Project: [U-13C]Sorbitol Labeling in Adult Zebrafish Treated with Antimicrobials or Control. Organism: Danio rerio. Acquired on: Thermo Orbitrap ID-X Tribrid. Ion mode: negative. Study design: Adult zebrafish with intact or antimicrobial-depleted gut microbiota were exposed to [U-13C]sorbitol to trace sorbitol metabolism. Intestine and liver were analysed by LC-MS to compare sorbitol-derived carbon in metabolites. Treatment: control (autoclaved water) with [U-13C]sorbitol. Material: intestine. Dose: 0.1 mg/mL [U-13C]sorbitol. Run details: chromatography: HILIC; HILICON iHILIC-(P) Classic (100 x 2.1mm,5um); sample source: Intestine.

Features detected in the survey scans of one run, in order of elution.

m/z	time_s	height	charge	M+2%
162.982	399	3.3e4	-	-
120.038	399	2.5e4	1	-
156.991	399	1.6e4	-	-
201.025	399	6.1e3	-	-
166.037	399	5.9e3	-	-
120.038	401	2.1e4	-	-
111.020	402	4.0e3	-	-
247.037	403	5.2e3	-	-
402.119	404	6.4e3	1	-
125.900	404	2.7e4	-	-
79.957	404	4.8e3	-	-
187.092	405	1.1e5	-	-
220.119	405	1.0e5	1	-
146.082	405	3.3e4	-	-
250.087	405	6.4e3	-	-
211.029	405	5.2e3	-	-
121.031	405	6.4e3	-	-
105.019	405	5.9e3	-	-
181.072	406	2.3e4	-	-
138.023	407	1.2e5	1	-
187.092	407	1.1e5	-	-
223.068	407	5.3e3	-	-
79.957	407	4.2e3	-	-
211.028	407	9.6e3	1	-
105.019	407	8.5e3	-	-
178.037	408	1.2e4	-	-
117.019	408	1.1e4	-	-
222.070	409	1.1e4	1	10
87.009	409	6.2e3	-	-
236.059	409	4.1e3	-	-
105.019	410	1.0e4	-	-
78.919	411	9.4e3	-	-
253.092	411	9.4e3	1	-
135.030	411	4.1e3	-	-
125.900	412	2.7e4	-	-
193.071	412	1.3e4	-	-
120.038	413	2.1e4	1	-
96.970	413	5.1e3	-	-
116.935	413	4.1e3	-	-
256.067	414	9.6e3	-	-
229.048	414	5.6e3	-	-
168.043	414	4.2e3	-	-
218.139	414	8.2e3	-	-
308.081	414	4.1e3	1	-
252.073	415	1.3e4	-	-
121.031	415	5.1e3	-	-
138.023	416	8.0e3	-	-
147.946	416	6.2e3	-	-
236.004	416	4.7e3	-	-
121.031	417	6.0e3	-	-
204.124	419	4.9e3	-	-
82.041	419	4.0e3	-	-
127.015	419	4.8e3	-	-
133.039	419	4.8e3	-	-
146.966	420	7.1e4	-	-
131.037	420	1.9e4	-	-
80.917	420	1.1e4	-	-
254.015	421	2.2e4	1	-
96.970	422	8.5e3	-	-
141.020	422	9.1e3	-	-
146.966	423	8.1e4	-	-
267.098	423	5.3e3	-	-
119.037	424	1.3e4	-	-
112.988	424	7.5e3	-	-
87.003	424	3.9e3	-	-
267.100	424	3.9e3	1	-
132.868	424	1.1e4	-	-
134.866	425	4.4e3	-	-
92.928	425	1.0e4	-	-
87.045	426	1.1e5	-	-
125.900	426	5.6e4	-	-
132.038	427	6.2e4	-	-
131.038	427	1.3e4	-	-
163.040	427	5.4e3	-	-
211.030	427	5.2e3	1	-
215.027	427	4.8e3	-	-
240.083	427	4.1e3	-	-
87.045	428	9.9e4	-	-
101.025	428	8.9e4	-	-
360.130	428	9.2e3	1	-
262.069	428	4.0e3	-	-
113.025	429	7.8e4	1	-
367.106	429	5.1e3	1	-
103.004	429	4.6e3	-	-
238.025	429	3.9e3	-	-
71.014	430	3.3e4	-	-
161.046	430	8.2e4	1	-
143.035	430	6.6e4	-	-
87.009	431	8.8e3	-	-
156.992	431	5.0e3	-	-
94.925	431	4.9e3	-	-
102.056	431	5.4e4	1	-
125.900	431	2.9e4	-	-
115.051	431	6.4e3	-	-
85.029	431	3.9e3	-	-
215.068	431	3.8e3	-	-
101.025	432	9.0e4	1	-
248.975	433	3.8e3	-	-
214.066	433	1.0e5	1	2
114.936	433	3.1e4	-	-
